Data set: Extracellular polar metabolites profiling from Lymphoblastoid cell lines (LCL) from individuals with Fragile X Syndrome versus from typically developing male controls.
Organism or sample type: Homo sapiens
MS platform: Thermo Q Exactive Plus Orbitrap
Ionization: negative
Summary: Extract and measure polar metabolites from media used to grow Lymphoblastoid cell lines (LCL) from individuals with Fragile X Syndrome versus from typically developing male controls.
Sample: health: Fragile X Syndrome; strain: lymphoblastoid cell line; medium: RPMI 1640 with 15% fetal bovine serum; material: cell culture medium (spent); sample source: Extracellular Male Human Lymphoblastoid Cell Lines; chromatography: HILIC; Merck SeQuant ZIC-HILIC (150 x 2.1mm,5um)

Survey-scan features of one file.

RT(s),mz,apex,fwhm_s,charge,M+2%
433,178.843,1.3e6,9,-,-
433,180.841,1.3e6,9,-,-
433,76.969,1.0e6,16,-,-
434,113.023,1.8e6,10,-,-
434,71.012,7.5e5,10,-,-
434,136.050,5.6e5,17,-,-
436,165.004,7.0e5,20,-,-
436,96.968,7.0e5,7,-,-
436,143.034,6.2e5,16,-,-
437,161.044,4.8e6,16,1,-
437,131.035,1.0e6,9,-,-
437,101.023,9.5e5,19,-,-
437,90.008,6.6e5,57,-,-
437,125.023,5.3e5,17,-,-
437,85.028,5.3e5,16,-,-
438,135.894,4.9e6,34,1,32
438,71.012,7.7e5,6,-,-
438,335.049,6.8e5,10,1,-
440,134.893,4.2e7,34,-,-
440,215.032,2.7e7,16,1,35
440,136.891,1.5e7,34,-,-
440,179.055,2.5e6,17,1,-
440,132.899,2.2e6,13,-,-
440,98.965,6.8e5,7,-,-
440,173.092,5.2e5,16,-,-
440,138.889,4.2e5,34,-,-
441,167.020,2.0e7,13,1,-
441,367.105,2.9e6,20,1,-
441,96.968,2.3e6,6,-,-
441,92.927,5.6e5,9,-,-
443,89.023,1.7e7,9,-,-
443,166.012,8.6e5,10,-,-
443,209.787,6.8e5,13,-,-
443,207.789,4.8e5,13,-,-
443,366.109,7.5e5,22,-,-
443,342.912,5.6e5,9,-,-
444,165.039,2.1e6,13,1,-
444,208.789,1.0e6,10,-,-
444,206.791,7.0e5,11,-,-
444,210.786,5.3e5,10,-,-
444,283.030,1.6e6,10,-,-
444,319.006,5.7e5,9,1,33
446,162.841,7.7e6,7,-,-
446,128.891,8.6e5,6,-,-
446,83.024,7.8e5,7,-,-
447,107.035,1.7e6,6,-,-
447,98.965,1.1e6,7,-,-
447,94.924,7.2e5,10,-,-
447,131.035,6.2e5,6,-,-
447,369.121,6.6e5,9,1,3
448,138.874,5.4e5,14,-,-
448,208.934,5.2e5,19,-,-
450,132.867,5.8e5,23,-,-
450,136.876,5.5e5,13,-,-
451,157.036,6.2e6,14,1,-
451,96.968,3.6e6,17,-,-
451,99.924,7.5e5,10,-,-
451,114.030,6.8e5,14,-,-
451,286.912,5.5e5,16,-,-
451,177.859,5.2e5,17,-,-
451,178.858,5.2e5,19,-,-
453,162.841,7.8e6,4,-,-
453,163.839,6.4e6,23,-,-
453,92.927,1.5e6,12,-,-
453,207.067,6.4e5,14,-,-
453,144.865,5.9e5,19,-,-
453,220.048,5.3e5,13,-,-
453,174.860,4.7e5,19,-,-
454,217.048,2.2e7,16,1,33
454,132.899,1.6e6,10,-,-
454,128.891,1.5e6,9,1,103
454,180.859,7.2e5,19,-,-
454,232.924,6.0e5,14,-,-
454,132.885,6.0e5,16,-,-
454,112.998,4.3e5,16,-,-
456,89.023,2.5e7,13,-,-
456,181.071,8.1e6,19,1,2
456,285.046,3.3e6,13,1,-
456,371.136,8.8e5,10,1,-
456,284.049,8.5e5,13,-,-
457,164.838,8.8e6,19,-,-
457,165.836,6.5e6,22,-,-
457,168.831,1.4e6,19,-,-
457,245.043,1.7e6,16,1,31
459,162.841,8.1e6,7,-,-
459,166.834,4.1e6,19,-,-
459,167.833,2.1e6,22,-,-
459,130.086,8.3e5,7,-,-
459,131.035,6.3e5,13,-,-
459,117.018,5.4e5,30,-,-
459,344.928,4.5e5,15,-,-
460,290.088,8.9e5,7,1,2
460,275.054,4.5e5,17,1,43
461,132.899,2.1e6,7,-,-
461,200.805,1.7e6,22,-,-
461,198.808,1.2e6,22,-,-
461,202.803,1.0e6,22,-,-
463,89.023,2.6e7,9,-,-
463,153.867,1.7e6,7,-,-
463,155.865,1.1e6,7,-,-
463,197.807,5.1e5,10,-,-
466,130.086,1.5e6,31,1,-
466,118.050,4.2e5,4,-,-
467,215.032,1.2e7,31,1,35
469,369.121,1.2e6,9,1,5
471,87.007,1.5e6,36,1,-
471,308.099,1.3e6,10,1,-
471,117.927,7.0e5,9,-,-
473,131.034,5.8e5,10,-,-
473,130.040,4.6e5,22,-,-
474,106.040,4.7e6,23,-,-
476,118.050,6.2e6,13,1,-
476,298.114,2.1e6,11,1,-
476,88.039,9.0e5,6,-,-
476,85.028,8.2e5,13,-,-
479,89.023,1.6e7,9,-,-
479,165.039,3.0e6,14,1,-
482,106.040,7.7e6,9,-,-
482,107.035,4.6e6,10,1,-
482,132.056,2.0e6,10,1,-
482,145.051,2.0e6,10,1,-
482,71.012,1.9e6,7,-,-
482,109.039,1.7e6,16,-,-
482,83.024,1.2e6,13,-,-
482,131.035,1.0e6,6,-,-
482,91.029,9.1e5,34,-,-
482,148.051,8.4e5,11,-,-
482,121.051,8.2e5,11,-,-
482,118.040,8.0e5,16,-,-
482,157.051,7.9e5,13,-,-
482,171.067,7.4e5,10,-,-
482,163.061,7.4e5,11,-,-
482,122.035,7.3e5,11,-,-
482,133.051,7.1e5,9,-,-
482,120.055,7.1e5,10,-,-
482,136.050,6.9e5,11,-,-
482,134.035,6.7e5,11,-,-
482,92.024,6.2e5,11,-,-
482,159.067,6.2e5,13,-,-
482,82.028,5.5e5,10,-,-
482,175.062,5.5e5,6,-,-
482,186.078,5.4e5,20,-,-
482,150.066,4.4e5,11,-,-
482,123.055,4.3e5,21,-,-
482,124.050,4.3e5,11,-,-
483,88.039,9.1e6,7,-,-
483,295.043,1.3e6,15,1,9
484,130.050,1.1e7,14,1,-
484,310.114,5.4e6,10,1,2
484,113.023,4.1e6,19,-,-
484,101.023,1.8e6,20,-,-
486,179.055,3.1e6,21,1,-
486,242.051,1.2e6,27,1,-
487,89.023,1.6e7,10,-,-
487,366.109,4.7e6,23,-,-
487,547.169,1.7e6,19,1,6
487,143.034,1.1e6,28,-,-
487,85.028,1.1e6,11,1,-
487,369.110,5.9e5,21,-,-
487,171.005,4.5e5,14,-,-
487,125.023,4.3e5,23,-,-
487,367.105,2.0e7,23,-,-
487,546.173,4.3e5,20,-,-
489,88.039,1.4e7,10,-,-
489,117.927,8.0e5,18,-,-
489,119.034,7.3e5,26,-,-
490,116.927,7.1e6,36,-,-
490,161.044,4.8e6,44,-,-
490,113.023,4.4e6,11,1,-
490,154.061,3.6e6,30,-,-
490,127.050,2.9e6,4,-,-
490,368.108,2.6e6,23,-,-
490,71.012,2.4e6,10,-,-
490,101.023,2.0e6,11,-,-
490,75.007,7.2e5,33,-,-
491,85.028,1.2e6,7,-,-
491,307.115,7.7e5,16,1,-
491,125.023,5.2e5,11,-,-
491,279.981,4.9e5,33,-,-
493,89.023,1.2e7,11,-,-
493,195.050,6.6e6,16,1,1
493,112.050,5.2e5,21,-,-
493,325.125,4.5e6,13,1,3
494,278.981,4.4e6,34,-,-
494,107.035,2.5e6,11,-,-
496,383.100,1.4e6,11,1,3
497,124.006,1.0e7,16,1,5
497,106.040,4.9e6,14,-,-
497,313.113,2.1e6,18,-,-
497,76.969,1.6e6,43,-,-
497,130.086,1.2e6,7,-,-
497,115.919,1.2e6,6,-,-
497,131.035,6.4e5,9,-,-
497,145.054,6.0e5,6,-,-
497,125.034,4.3e5,10,-,-
499,113.034,1.1e6,6,-,-
499,82.028,7.0e5,20,-,-
499,114.018,4.8e5,6,-,-
499,292.059,5.7e5,12,-,-
500,145.061,1.0e8,16,1,1
500,127.050,8.7e6,16,1,3
500,146.058,8.6e5,14,-,-
500,167.043,7.3e5,20,-,-
500,114.055,5.6e5,49,-,-
500,101.071,4.4e5,16,-,-
501,200.997,9.3e5,14,-,-
501,129.037,7.7e5,14,-,-
501,93.033,6.4e5,57,-,-
503,89.023,1.3e7,9,-,-
503,100.932,2.3e6,14,-,-
503,182.986,1.5e6,14,-,-
504,94.979,6.4e6,50,-,-
504,115.919,1.7e6,9,-,-
506,131.045,1.1e7,14,1,-
506,113.034,2.1e6,11,1,-
506,109.039,1.4e6,7,-,-
506,114.018,9.9e5,9,1,-
506,230.039,5.1e5,12,1,12
509,299.097,1.0e6,10,1,1
510,109.039,8.5e5,10,-,-
510,131.035,7.0e5,20,-,-
510,216.023,4.4e5,9,-,-
510,130.040,4.2e5,17,-,-
510,285.082,4.4e5,8,1,-
519,89.023,8.4e6,7,-,-
519,74.023,1.3e6,9,-,-
519,80.964,5.0e5,37,-,-
520,94.979,5.9e6,10,-,-
520,225.099,2.7e6,11,1,-
520,104.034,1.4e6,7,-,-
520,325.025,4.8e5,10,1,2
521,76.969,1.6e6,59,-,-
521,132.029,4.4e5,4,-,-
523,74.023,2.3e6,6,1,-
523,315.081,1.7e6,14,-,-
523,201.981,1.4e6,16,-,-
523,196.072,1.3e6,10,1,-
523,165.959,6.5e5,16,-,-
523,337.063,5.8e5,15,-,-
524,246.971,5.6e5,13,-,-
526,146.045,9.0e7,13,1,1
526,128.034,2.2e7,14,1,1
526,102.055,9.2e6,13,1,-
526,245.971,6.3e6,14,-,-
526,183.970,6.2e6,16,1,3
526,104.034,2.0e6,9,-,-
526,130.086,1.3e6,51,-,-
526,227.960,7.5e5,14,-,-
526,184.970,7.0e5,16,1,-
526,168.027,6.9e5,20,-,-
526,174.040,5.5e5,13,-,-
527,214.048,5.3e5,11,-,-
529,109.039,8.9e5,7,-,-
529,115.919,6.7e5,20,-,-
529,131.035,4.4e5,10,-,-
530,89.023,7.5e6,4,-,-
530,107.035,1.8e6,10,1,-
530,121.051,4.9e5,29,-,-
530,131.081,4.7e5,6,1,-
532,301.065,4.9e5,9,1,-
533,88.039,2.1e6,16,-,-
534,132.029,1.5e7,14,1,-
534,89.023,7.2e6,6,-,-
534,113.023,1.2e6,29,-,-
534,231.955,1.0e6,10,-,-
534,131.081,6.9e5,10,-,-
534,205.960,5.1e5,13,-,-
536,115.919,8.5e5,9,-,-
536,143.975,6.3e5,10,-,-
536,174.087,4.9e5,13,1,-
537,287.050,5.0e5,10,1,2
540,109.039,7.4e5,16,-,-
543,87.007,1.7e6,9,1,-
543,107.035,1.6e6,13,-,-
543,129.018,4.4e5,6,-,-
544,89.023,7.2e6,6,-,-
544,131.035,5.3e5,9,-,-
546,116.927,4.7e6,38,-,-
546,175.024,2.0e6,15,1,2
546,260.023,4.1e5,15,-,-
547,117.927,5.0e5,23,1,-
547,174.040,4.8e5,17,1,-
549,117.018,1.1e7,12,-,-
549,89.023,7.0e6,7,-,-
549,194.905,3.1e6,51,-,-
549,147.029,2.1e6,13,1,-
549,73.028,9.5e5,13,-,-
549,195.905,5.3e5,49,-,-
552,83.024,7.3e5,13,-,-
555,157.051,4.8e5,15,-,-
556,89.023,5.9e6,10,-,-
559,94.979,4.7e6,9,-,-
559,109.039,1.0e6,22,-,-
559,131.035,6.7e5,13,-,-
559,90.008,4.9e5,29,-,-
559,118.040,4.8e5,13,-,-
559,122.035,4.6e5,13,-,-
559,244.939,4.8e5,13,-,-
560,145.013,9.8e6,13,1,1
560,101.023,5.3e6,13,1,1
560,200.949,5.4e5,13,-,-
562,260.998,6.0e5,13,1,-
562,250.946,5.1e5,13,1,51
563,120.011,1.2e6,12,1,6
564,239.016,8.5e6,11,1,9
565,203.942,6.2e5,9,-,-
565,83.024,4.4e5,6,-,-
566,96.968,2.1e6,4,-,-
566,78.958,1.1e6,4,-,-
568,89.023,6.7e6,12,-,-
571,133.013,3.0e6,6,-,-
572,115.002,6.4e5,6,-,-
574,78.958,2.3e7,17,-,-
574,107.035,2.4e6,13,-,-
574,158.924,8.7e5,6,-,-
575,133.013,1.4e7,6,1,-
575,109.039,1.1e6,9,-,-
575,83.024,6.2e5,10,-,-
575,131.035,6.2e5,13,-,-
575,134.035,4.6e5,17,-,-
576,96.968,4.4e7,9,1,1
576,78.958,2.4e7,6,-,-
576,194.946,1.3e7,17,-,-
576,176.935,1.2e7,17,-,-
576,414.846,2.1e6,13,1,3
576,216.928,6.9e5,49,-,-
578,107.035,2.1e6,6,-,-
578,292.923,1.2e6,22,-,-
578,145.051,1.1e6,12,-,-
578,512.823,8.2e5,14,1,5
578,93.033,6.6e5,14,-,-
578,148.050,5.2e5,32,-,-
578,136.050,4.2e5,14,-,-
579,146.045,6.2e5,20,-,-
581,133.013,1.9e7,10,1,1
581,115.002,2.4e6,14,1,-
581,130.086,1.1e6,6,-,-
582,314.905,6.5e5,29,-,-
582,200.986,4.3e5,17,-,-
585,89.023,5.2e6,9,-,-
585,261.007,9.2e5,13,-,-
587,161.044,1.4e6,16,1,-
587,130.086,9.8e5,7,-,-
587,80.964,5.3e5,39,-,-
588,179.055,1.7e7,16,1,1
588,325.184,5.2e5,29,1,7
589,196.894,1.3e7,19,-,-
589,197.894,1.5e6,19,1,-
589,194.900,7.2e5,17,-,-
589,254.913,4.5e5,14,-,-
591,78.958,8.6e6,9,-,-
591,178.883,4.0e6,17,-,-
591,179.883,4.4e5,17,1,-
594,130.086,9.6e5,65,-,-
594,131.035,6.7e5,6,-,-
595,296.820,6.3e5,25,1,-
597,214.035,5.6e5,17,1,-
599,78.958,4.2e6,9,-,-
608,89.023,4.8e6,10,-,-
611,76.969,4.3e5,25,-,-
615,89.023,4.3e6,6,-,-
621,157.051,4.7e5,20,1,-
621,130.040,4.2e5,9,1,10
623,107.035,2.5e6,20,1,-
623,109.039,1.3e6,42,-,-
623,132.055,1.1e6,41,1,-
623,145.051,1.1e6,9,1,4
623,131.035,7.6e5,9,1,20
623,91.029,6.4e5,32,1,-
623,148.050,5.5e5,39,1,-
623,122.035,5.3e5,12,-,-
623,136.050,4.7e5,39,-,-
623,121.051,4.6e5,39,-,-
623,90.008,4.5e5,26,-,-
623,171.067,4.2e5,9,-,-
624,199.968,1.5e6,17,1,10
626,89.023,4.2e6,7,-,-
633,194.905,2.6e6,41,-,-
634,89.023,3.6e6,7,-,-
637,117.927,4.4e5,89,-,-
639,76.969,5.3e5,42,-,-
640,83.024,5.8e5,17,-,-
640,80.964,4.7e5,10,-,-
642,89.023,4.7e6,9,-,-
643,96.959,3.7e6,4,-,-
643,94.979,2.1e6,59,-,-
646,83.024,7.4e5,9,-,-
650,89.023,3.8e6,7,-,-
650,109.039,7.2e5,6,-,-
650,179.882,4.6e5,16,-,-
653,259.839,3.9e6,13,-,-
653,196.885,2.4e6,20,-,-
653,78.958,7.6e5,7,-,-
653,260.839,4.9e5,13,1,1
655,83.024,7.1e5,10,-,-
655,138.969,4.6e5,16,-,-
655,97.958,4.3e5,15,-,-
656,96.959,5.1e7,9,1,5
656,194.927,1.2e7,15,1,9
656,216.909,1.5e6,20,-,-
